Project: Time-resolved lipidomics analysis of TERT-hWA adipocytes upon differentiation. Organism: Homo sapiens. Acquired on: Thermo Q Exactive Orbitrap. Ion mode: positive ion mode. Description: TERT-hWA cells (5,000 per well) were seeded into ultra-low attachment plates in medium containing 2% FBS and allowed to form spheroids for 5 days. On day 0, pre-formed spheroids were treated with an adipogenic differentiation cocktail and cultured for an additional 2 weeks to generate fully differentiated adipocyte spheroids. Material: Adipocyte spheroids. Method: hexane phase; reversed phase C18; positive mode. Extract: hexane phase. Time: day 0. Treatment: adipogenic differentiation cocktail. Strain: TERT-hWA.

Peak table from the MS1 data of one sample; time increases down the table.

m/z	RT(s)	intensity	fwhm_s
536.8036	1353	6.2e4	359
298.2459	1353	6.1e4	141
628.1943	1353	5.9e4	45
380.2285	1353	5.2e4	16
363.1720	1356	2.0e5	832
459.3030	1356	1.9e5	607
614.8195	1356	1.8e5	370
558.8578	1356	1.7e5	1013
352.3062	1356	1.4e5	1121
344.1049	1356	1.1e5	1228
689.6938	1356	1.0e5	16
541.4512	1356	9.1e4	789
719.8549	1356	8.5e4	600
306.2428	1356	8.3e4	1013
377.2688	1356	7.7e4	53
407.2795	1356	7.1e4	64
832.2419	1356	7.1e4	659
538.8006	1356	7.0e4	375
349.2371	1356	6.7e4	56
285.2427	1356	6.3e4	101
489.8766	1356	6.1e4	21
279.1803	1356	5.8e4	45
421.8888	1356	5.4e4	48
371.1012	1356	4.8e4	24
515.8925	1358	2.0e5	820
490.8700	1358	2.0e5	954
658.6520	1358	1.8e5	19
273.2578	1358	1.7e5	11
315.2534	1358	1.7e5	623
314.2693	1358	1.7e5	922
313.2893	1358	1.6e5	13
324.2749	1358	1.6e5	869
284.2951	1358	1.5e5	965
583.8799	1358	1.5e5	820
285.2579	1358	1.5e5	13
548.8291	1358	1.4e5	817
659.6560	1358	1.3e5	13
1025.9901	1358	1.3e5	13
616.8164	1358	1.3e5	1189
668.6353	1358	1.2e5	11
429.4095	1358	1.1e5	13
641.8387	1358	1.0e5	887
301.2887	1358	1.0e5	11
665.4614	1358	9.3e4	123
470.8126	1358	8.0e4	521
531.4781	1358	7.5e4	21
272.2224	1358	6.9e4	56
274.1714	1358	6.6e4	510
556.9443	1358	6.1e4	295
337.1624	1358	5.6e4	93
845.8005	1358	5.6e4	141
594.6023	1358	5.0e4	35
368.8834	1358	4.9e4	37
412.8537	1361	1.9e5	1185
679.6276	1361	1.6e5	21
300.2901	1361	1.5e5	1589
828.8118	1361	1.4e5	277
386.1518	1361	1.4e5	1284
573.8511	1361	1.2e5	370
651.8676	1361	9.8e4	900
468.8156	1361	8.6e4	695
458.3837	1361	8.5e4	11
604.7908	1361	7.2e4	141
787.8423	1361	6.9e4	740
391.3111	1361	6.5e4	19
563.8223	1361	6.0e4	319
374.3270	1361	5.0e4	51
286.9076	1364	1.2e5	680
313.2740	1364	1.2e5	765
684.8040	1364	9.3e4	1186
427.8472	1364	9.1e4	673
709.8260	1364	8.8e4	905
567.8927	1364	7.5e4	847
925.7642	1364	7.4e4	22
974.8145	1364	7.1e4	53
886.7694	1364	6.8e4	80
310.9133	1364	6.6e4	157
283.9731	1364	6.5e4	19
606.7880	1364	4.7e4	35
319.2247	1366	1.8e5	714
480.8414	1366	1.8e5	1301
433.3318	1366	1.5e5	93
762.8209	1366	7.9e4	777
263.0819	1366	7.5e4	80
252.0506	1366	6.2e4	83
674.7750	1366	4.8e4	24
495.8345	1369	6.9e4	253
372.1364	1369	6.4e4	162
588.5528	1369	5.8e4	22
672.7784	1375	4.8e4	22
899.7476	1377	1.3e5	16
383.3314	1377	1.2e5	77
560.5218	1377	7.1e4	130
402.3581	1377	5.5e4	40
321.2408	1377	5.2e4	59
305.2456	1380	6.6e4	258
708.5131	1380	6.0e4	141
385.2926	1380	5.6e4	22
279.1803	1380	4.6e4	56
896.7986	1382	1.0e5	221
